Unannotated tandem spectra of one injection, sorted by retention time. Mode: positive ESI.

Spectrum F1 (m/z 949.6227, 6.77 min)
#mass Height
857.4818 0.041
815.7635 0.045
812.8972 0.053
715.1239 0.049
696.3597 0.036
689.4097 0.054
653.4683 0.039
647.4991 0.036
628.5217 0.040
568.1067 0.043
555.3351 0.048
518.3243 0.104
503.2835 0.041
497.3358 0.257
496.3367 1.000
478.1703 0.036
460.2466 0.042
300.1713 0.037
197.1296 0.059
164.0102 0.054
162.1271 0.035
104.1084 0.045

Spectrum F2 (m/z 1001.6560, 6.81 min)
#mass Height
544.3336 0.045
524.3627 0.077
524.2669 0.011
523.3565 0.276
522.3539 1.000
505.3485 0.015
504.3398 0.023
480.3051 0.026
340.2953 0.029
339.2883 0.041
185.0776 0.034
184.0725 0.423

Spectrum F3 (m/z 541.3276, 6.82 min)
#mass Height
541.3285 0.167
539.1821 0.031
522.3560 0.023
512.7892 0.018
511.7962 0.059
504.2762 0.026
486.2674 0.088
485.2620 1.000
476.2123 0.023
475.2082 0.043
372.1866 0.022
361.2642 0.035
343.1609 0.025
340.2939 0.045
339.2879 0.380
241.0988 0.021
240.1010 0.104
184.0732 0.064
164.9913 0.075
146.9806 0.320
104.1073 0.052
86.0953 0.021

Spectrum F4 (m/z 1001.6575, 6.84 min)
#mass Height
721.3918 0.020
630.6094 0.031
560.3430 0.020
545.3361 0.059
544.3368 0.220
529.3206 0.021
525.3590 0.034
524.3596 0.054
523.3566 0.248
522.3521 1.000
518.3138 0.027
505.3418 0.023
504.3299 0.025
498.3205 0.020
480.3045 0.034
426.1857 0.022
402.2785 0.037
401.2528 0.022
366.1328 0.029
339.2868 0.055
185.0739 0.051
184.0709 0.343

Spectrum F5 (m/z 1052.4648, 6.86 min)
#mass Height
1052.4619 1.000
1049.4913 0.069
1037.5305 0.069
630.3495 0.075
612.3376 0.072
610.3254 0.114
586.7943 0.087
576.2648 0.088
570.3851 0.071
555.3396 0.092
551.3126 0.107
550.3070 0.083
544.3269 0.230
524.2925 0.103
523.3555 0.099
522.3672 0.132
496.2724 0.083
480.3047 0.095
340.2888 0.107
247.1098 0.094
184.0711 0.142
172.0741 0.075

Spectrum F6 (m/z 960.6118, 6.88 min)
#mass Height
544.3504 0.015
524.2753 0.024
523.3542 0.022
522.3571 0.077
504.3427 0.014
484.3682 0.019
483.3636 0.121
483.3137 0.023
482.3576 0.649
482.3059 0.050
481.3105 0.270
480.3076 1.000
464.2905 0.024
463.2968 0.043
462.2960 0.137
438.2956 0.016
419.2567 0.015
340.2931 0.100
339.2881 0.340
216.0666 0.020
184.0766 0.022
104.1047 0.018

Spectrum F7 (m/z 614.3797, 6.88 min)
#mass Height
591.9573 0.101
582.9115 0.123
542.3895 0.121
536.3307 0.106
521.5175 0.213
520.5110 0.394
518.2519 0.277
511.7078 0.144
502.4998 0.239
379.7263 0.150
359.2001 0.139
354.2762 0.111
302.2975 0.114
282.2759 0.115
264.2661 1.000
204.0808 0.379
186.0743 0.385
184.0772 0.127
168.0639 0.305
138.0566 0.341
137.0350 0.105
127.0377 0.104

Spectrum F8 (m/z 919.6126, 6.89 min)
#mass Height
789.8993 0.056
504.3445 0.070
484.3620 0.127
483.3620 0.309
482.3578 1.000
481.3090 0.375
480.3072 0.792
462.2909 0.183
441.3316 0.046
440.3072 0.325
439.2925 0.045
438.2964 0.471
422.3017 0.050
420.2839 0.056
395.2616 0.058
341.2952 0.072
340.2935 0.094
339.2883 0.497
335.1910 0.046
284.2907 0.086
266.2778 0.073
104.1034 0.066

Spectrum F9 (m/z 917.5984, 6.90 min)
#mass Height
504.3430 0.036
483.3614 0.292
482.3584 0.997
482.3047 0.051
482.2658 0.049
481.3076 0.231
480.3674 0.033
480.3056 1.000
463.2999 0.083
462.2989 0.193
440.3043 0.047
439.2971 0.124
438.2970 0.477
420.2869 0.055
419.2567 0.047
340.2925 0.069
339.2871 0.431
266.2833 0.061
265.2495 0.035
216.0625 0.077
155.0078 0.061
104.1060 0.081

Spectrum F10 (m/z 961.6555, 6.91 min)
#mass Height
544.3391 0.033
524.3617 0.074
524.2896 0.019
523.3564 0.353
522.4481 0.016
522.3540 1.000
505.3475 0.023
504.3411 0.028
484.3645 0.015
483.3647 0.057
482.3593 0.324
481.3126 0.037
480.3086 0.161
462.2910 0.012
439.3045 0.014
438.2997 0.051
419.2452 0.013
340.2918 0.034
339.2900 0.050
184.0715 0.082
105.1085 0.016
104.1089 0.035

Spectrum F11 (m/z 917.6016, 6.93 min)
#mass Height
915.3994 0.041
914.5504 0.054
821.4427 0.042
730.4003 0.045
713.8137 0.038
544.3383 0.176
524.3487 0.046
483.3633 0.214
482.3605 0.452
482.3053 0.067
482.2663 0.068
481.3461 0.177
480.3361 1.000
462.2953 0.044
439.2993 0.056
438.2964 0.198
340.2939 0.044
339.2853 0.258
266.2808 0.073
184.0730 0.090
177.0907 0.045
104.1024 0.048

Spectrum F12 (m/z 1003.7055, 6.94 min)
#mass Height
1003.7164 0.121
1001.6935 0.117
744.0284 0.036
583.4286 0.042
546.3248 0.035
545.3444 0.077
544.3311 0.211
524.3693 0.042
523.3553 0.589
522.3532 1.000
504.3377 0.101
485.2690 0.059
483.3671 0.070
482.3587 0.292
481.3448 0.141
480.3424 0.340
480.2471 0.036
390.1871 0.037
261.1669 0.035
184.0725 0.133
155.0127 0.040
104.1062 0.106

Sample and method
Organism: Homo sapiens
Acquired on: maXis
Extract: ethyl acetate and methanol
Clinical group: cystic fibrosis
Method: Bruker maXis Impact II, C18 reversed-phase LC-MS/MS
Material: sputum
Project: Longitudinal CF Sputum Samples
Keywords: Cystic Fibrosis
